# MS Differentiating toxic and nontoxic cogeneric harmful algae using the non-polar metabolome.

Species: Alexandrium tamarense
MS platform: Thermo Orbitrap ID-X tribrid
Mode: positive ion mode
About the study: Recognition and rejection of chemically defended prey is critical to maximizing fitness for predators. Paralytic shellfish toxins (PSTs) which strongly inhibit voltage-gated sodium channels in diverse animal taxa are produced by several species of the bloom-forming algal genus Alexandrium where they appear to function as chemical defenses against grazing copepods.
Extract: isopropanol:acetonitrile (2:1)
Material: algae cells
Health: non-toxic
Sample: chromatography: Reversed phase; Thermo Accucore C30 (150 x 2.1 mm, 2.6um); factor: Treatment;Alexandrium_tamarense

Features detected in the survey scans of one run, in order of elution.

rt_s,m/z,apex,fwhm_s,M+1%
69,823.289,5.0e5,5,33
70,623.112,1.5e6,4,21
70,637.127,1.2e6,4,18
70,581.065,7.7e5,4,20
70,244.264,6.4e5,3,19
70,662.463,6.1e5,4,50
71,536.007,1.4e6,3,12
71,271.144,7.5e5,3,-
71,387.193,1.4e6,4,21
71,474.298,5.3e5,4,33
71,488.314,3.8e5,4,37
72,432.251,2.9e6,3,22
72,802.589,5.7e5,4,41
72,846.615,5.7e5,6,42
72,890.641,5.2e5,5,46
72,332.316,4.7e5,4,25
72,758.563,4.1e5,6,41
72,404.279,3.9e5,8,24
72,934.667,3.7e5,4,50
72,230.248,3.7e5,3,-
74,372.274,1.3e6,7,26
74,695.325,1.0e6,3,38
74,718.401,4.4e5,4,30
75,508.327,1.6e6,3,31
75,696.411,1.5e6,5,47
76,724.442,2.9e6,6,44
76,271.144,7.0e5,4,20
76,366.264,4.8e5,9,24
76,701.366,3.9e5,6,42
76,390.264,5.5e5,4,36
77,347.149,4.6e5,5,19
79,492.353,5.2e5,3,35
79,460.327,3.9e5,3,28
79,697.340,3.4e6,4,39
79,720.417,1.4e6,4,40
79,304.285,1.3e6,8,21
79,1069.716,6.5e5,4,64
79,351.253,5.6e5,3,23
79,675.359,4.7e5,4,33
79,596.437,4.4e5,4,38
80,508.384,7.7e5,4,26
80,552.411,6.1e5,4,32
80,304.140,6.0e5,3,18
81,510.343,2.6e6,3,27
81,304.300,2.5e6,3,22
81,448.327,1.3e6,3,22
81,464.358,6.1e5,4,22
81,958.552,4.8e5,3,52
81,458.342,5.5e5,4,29
81,354.984,3.7e5,3,-
82,536.254,4.0e5,3,32
83,576.353,3.8e5,4,36
84,492.353,1.9e6,3,31
84,388.285,5.3e5,4,25
84,297.326,5.2e5,3,26
86,493.280,1.3e6,4,30
86,536.358,5.8e5,3,-
86,325.216,5.4e5,6,18
86,458.288,5.1e5,3,-
86,1043.555,1.8e6,3,67
86,257.190,1.4e6,3,18
86,511.290,1.1e6,3,28
86,331.227,6.0e5,3,19
86,1038.600,4.9e5,3,70
86,512.358,4.2e5,4,31
86,239.179,4.1e5,3,18
87,637.229,8.9e5,4,44
87,732.547,4.3e5,3,45
87,629.347,3.7e5,6,50
88,692.416,1.4e6,6,47
88,495.295,5.2e5,4,30
88,542.390,4.7e5,3,21
88,440.256,4.5e5,6,34
89,498.364,4.0e5,3,25
89,525.344,7.8e5,3,28
90,718.401,1.6e6,4,42
91,724.442,1.4e6,6,46
91,696.411,5.6e5,6,40
91,536.358,3.2e6,4,34
91,398.326,1.2e6,3,28
91,335.258,7.9e5,3,25
92,388.212,7.6e5,3,31
92,404.280,5.5e5,9,22
92,293.211,5.4e5,4,22
92,275.201,4.9e5,3,13
92,333.242,3.9e5,2,21
92,513.306,1.0e6,4,33
92,752.473,5.7e5,8,48
92,677.379,3.9e5,3,30
93,512.358,3.1e6,3,28
93,1047.586,7.6e5,3,73
93,259.206,6.5e5,4,21
93,303.195,9.9e5,4,21
93,267.172,6.7e5,3,18
93,348.253,6.5e5,3,16
94,996.552,3.8e5,8,-
94,484.324,3.3e6,3,25
94,907.698,1.7e6,3,64
94,562.359,1.4e6,4,33
94,400.306,1.2e6,4,26
94,996.623,5.6e5,3,47
94,790.589,4.8e5,4,38
94,646.326,4.6e5,3,31
94,923.678,4.2e5,2,-
94,307.206,3.9e5,4,-
95,476.358,1.3e6,3,-
95,929.680,9.0e5,3,77
96,313.143,5.3e5,3,-
96,332.331,9.3e5,3,27
96,358.201,7.9e5,3,18
96,550.374,4.9e5,3,30
97,316.321,2.5e6,4,20
97,662.390,5.1e5,4,45
98,584.356,6.0e5,3,-
98,428.337,2.9e6,3,24
98,309.206,2.2e6,3,22
98,442.353,1.8e6,3,24
98,546.364,1.7e6,6,28
98,341.232,1.6e6,3,18
98,708.411,1.3e6,3,42
98,277.180,1.1e6,3,19
98,574.395,8.5e5,3,27
98,363.214,7.1e5,3,15
98,358.259,6.3e5,3,29
98,634.416,4.5e5,3,31
99,337.237,1.3e6,3,22
99,884.594,1.3e6,3,46
99,684.432,6.3e5,3,37
99,928.620,5.6e5,3,58
99,451.314,3.9e5,2,36
99,840.568,2.0e6,3,44
99,472.340,4.7e5,3,-
100,796.542,3.5e6,3,38
100,421.233,9.7e5,3,29
100,512.379,3.9e5,3,33
100,301.141,1.2e6,3,19
100,994.537,1.1e6,6,55
100,868.469,1.1e6,4,51
101,354.984,2.0e6,3,12
101,205.086,1.2e6,3,17
101,704.516,6.1e5,3,46
101,848.631,3.9e5,4,50
102,660.489,1.2e6,3,44
102,576.374,7.1e5,4,41
103,616.463,2.6e6,3,30
103,662.390,4.5e5,4,-
103,676.405,3.7e5,3,-
103,488.358,2.9e6,3,34
103,1123.740,1.2e6,2,86
103,377.269,6.2e5,3,14
103,1145.722,4.2e5,2,-
104,512.416,8.6e5,5,25
104,561.304,8.2e5,3,-
104,996.553,8.2e5,13,-
104,489.340,6.4e5,3,-
104,467.302,6.2e5,3,34
104,649.229,4.6e5,4,-
104,173.449,4.2e5,4,-
104,533.366,4.1e5,3,-
104,468.389,3.2e6,3,30
104,646.395,1.3e6,7,47
104,445.314,1.3e6,3,23
104,423.332,8.5e5,3,-
104,400.306,4.7e5,4,-
105,444.332,1.4e6,4,31
105,495.333,6.5e5,4,29
105,685.500,6.2e5,3,37
105,466.410,5.5e5,3,30
105,674.447,5.1e5,4,30
105,379.305,3.5e6,4,22
105,401.287,2.1e6,4,21
105,343.253,1.1e6,3,32
105,357.261,1.1e6,4,24
105,674.426,1.0e6,3,37
105,560.380,7.9e5,4,27
105,713.282,7.9e5,3,59
105,784.463,4.8e5,4,49
105,409.274,4.7e5,4,34
105,596.343,4.4e5,3,56
106,308.280,1.5e6,3,16
106,422.384,1.0e6,3,18
106,313.235,6.2e5,3,-
106,520.384,6.1e5,3,24
107,598.395,8.7e5,6,36
107,834.500,4.1e5,6,-
108,692.416,2.2e6,7,48
108,708.411,1.4e6,7,53
108,664.385,1.2e6,11,44
108,510.364,4.4e5,3,-
108,476.358,2.5e6,3,26
108,482.332,1.3e6,3,29
108,680.379,9.8e5,8,40
108,516.353,7.2e5,3,29
108,487.288,5.6e5,3,32
108,303.253,4.9e5,3,20
108,997.556,4.3e5,16,-
109,709.356,9.6e5,4,35
109,660.411,5.1e5,9,43
109,1012.548,4.5e5,20,61
109,514.374,4.5e5,4,41
